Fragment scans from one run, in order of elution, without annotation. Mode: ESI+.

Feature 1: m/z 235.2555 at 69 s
117.1094:10%
119.1444:13%
129.1191:7%
131.0735:30%
133.1007:18%
135.1341:9%
139.0296:10%
142.0789:5%
144.1019:9%
147.1031:30%
151.0929:21%
157.0879:26%
159.1294:100%
161.0808:13%
165.0858:7%
173.0818:7%
175.1051:73%
176.1270:34%
177.1149:5%
179.0828:15%
185.0793:32%
189.1055:81%
191.0982:73%
193.0977:24%
203.0845:59%
205.0623:9%
207.0738:28%
217.1025:29%

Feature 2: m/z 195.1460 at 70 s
125.0574:64%
133.0846:5%
136.9593:35%
147.0207:9%
148.9905:26%
150.1154:17%
152.1781:10%
155.0834:14%
157.8029:35%
164.8990:96%
165.1453:22%
165.9853:6%
167.0220:27%
169.8954:9%
175.1087:44%
175.8140:100%
177.0114:60%

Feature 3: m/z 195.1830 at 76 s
101.0532:53%
111.1470:35%
116.9291:37%
133.0825:40%
135.1763:18%
148.1154:68%
152.9594:53%
155.0844:74%
165.1800:100%
166.0202:38%
175.0207:65%
175.1311:16%
175.8612:21%
176.8968:45%
177.1523:52%

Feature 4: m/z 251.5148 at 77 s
111.0629:14%
132.9987:9%
139.0092:22%
141.0613:67%
148.9923:10%
163.0230:15%
167.0399:24%
168.1039:16%
169.0337:13%
173.0525:11%
175.0407:20%
177.1353:27%
178.1153:14%
181.0698:17%
187.2025:14%
190.9845:13%
193.1014:10%
205.0827:37%
206.0853:42%
207.0761:17%
209.0912:62%
219.0620:53%
223.0585:9%
224.0237:9%
226.7991:9%
232.1440:28%
233.1152:100%
234.1093:16%

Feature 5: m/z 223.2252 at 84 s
111.0266:4%
119.1553:5%
121.0533:3%
123.0108:5%
137.1259:5%
143.1782:6%
144.9074:2%
147.0626:18%
151.0898:4%
161.0347:5%
163.0938:5%
165.1326:43%
166.0824:3%
175.0951:19%
176.0181:6%
177.0768:3%
178.1158:4%
179.1297:13%
181.0470:99%
183.0946:25%
187.1770:3%
191.0738:24%
195.0403:7%
203.1275:100%
204.1670:20%
205.0022:50%
206.1148:6%
207.9903:4%

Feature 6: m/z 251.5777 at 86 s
111.1249:15%
116.0655:19%
135.0238:14%
139.0430:55%
141.0218:63%
145.1121:10%
147.1384:19%
151.0101:10%
153.0520:11%
157.0519:10%
164.0683:13%
167.0840:11%
168.0103:24%
173.0446:16%
175.0122:30%
177.1071:36%
178.0245:17%
191.0663:12%
203.0967:11%
205.0295:25%
206.1057:61%
207.0914:21%
209.0742:79%
219.0157:72%
222.2384:11%
232.0933:52%
233.1114:100%
234.0807:16%

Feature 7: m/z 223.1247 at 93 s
111.0603:3%
119.1011:5%
121.1128:6%
123.0861:11%
124.1447:4%
135.0941:4%
145.0623:6%
147.0710:14%
151.0486:4%
153.0811:5%
161.0476:6%
163.1226:3%
165.1070:30%
165.9461:3%
167.0141:3%
168.9609:3%
173.0414:3%
175.1385:10%
177.0646:7%
178.1289:3%
179.0743:8%
181.0962:75%
183.0703:15%
191.0240:12%
200.9819:3%
203.1342:100%
204.1305:20%
205.0393:49%

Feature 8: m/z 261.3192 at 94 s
107.0845:7%
136.0363:100%
145.1591:15%
147.0872:12%
155.0943:11%
169.9280:7%
170.9034:8%
176.0158:14%
188.9677:6%
201.0844:6%
204.1795:10%
213.9317:9%
215.1771:8%
215.9853:9%
217.0571:8%
220.0216:6%
231.1637:13%
232.9285:24%
233.2213:11%
233.8284:12%
234.2436:5%
238.0866:12%
241.0565:13%
241.9019:5%
242.1408:19%
243.0854:12%
244.0098:14%
258.9597:5%

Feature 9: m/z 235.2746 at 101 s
105.0657:7%
107.0956:5%
117.0481:5%
119.1335:13%
131.0705:22%
133.1069:12%
135.0907:10%
139.0627:15%
144.1095:22%
147.1046:52%
151.0877:14%
157.0996:35%
159.1175:100%
161.1693:18%
165.1003:14%
175.0805:61%
176.1083:32%
179.0809:17%
185.0554:52%
189.1291:79%
191.1379:92%
193.0891:34%
201.0846:8%
201.9885:9%
203.1045:54%
205.0528:7%
207.0175:34%
217.0949:18%

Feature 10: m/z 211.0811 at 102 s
119.1469:10%
123.0904:74%
127.0162:25%
135.1153:9%
135.9890:19%
138.0218:15%
150.0794:3%
150.9855:66%
154.0837:10%
155.0843:13%
163.1440:6%
165.0834:5%
167.0844:93%
173.0530:19%
175.1469:24%
177.0219:27%
177.9904:23%
191.0911:42%
191.8462:25%
192.0609:16%
192.2422:52%
193.0070:100%
193.1405:17%
194.8969:29%

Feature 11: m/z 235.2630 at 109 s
105.1020:14%
117.1180:6%
119.1355:16%
131.1577:20%
133.1243:13%
135.1454:7%
139.0450:10%
144.1156:13%
147.1165:37%
149.0829:5%
151.1182:15%
157.1281:46%
159.1132:100%
161.0767:19%
165.0867:12%
167.1130:5%
175.0769:62%
176.1165:27%
179.0667:16%
185.0689:43%
189.0895:71%
191.1365:70%
193.1192:27%
202.0754:6%
203.0866:75%
205.1123:11%
207.0589:30%
217.1151:16%

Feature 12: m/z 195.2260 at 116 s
107.1464:29%
109.0825:14%
121.0839:31%
134.9609:41%
135.1526:29%
140.9274:16%
141.9598:27%
152.9865:37%
161.0153:45%
167.0657:63%
171.0948:100%
174.9884:62%
175.9034:98%
176.9609:80%
177.1496:41%
177.9282:50%
183.1155:38%

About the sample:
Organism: Fungi
Instrument: amaZon X
Preparation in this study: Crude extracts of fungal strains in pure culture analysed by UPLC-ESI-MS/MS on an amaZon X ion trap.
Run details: method: UPLC-ESI-MS/MS, amaZon X; setting: root endosphere isolate; material: crude extract of pure fungal culture
Title: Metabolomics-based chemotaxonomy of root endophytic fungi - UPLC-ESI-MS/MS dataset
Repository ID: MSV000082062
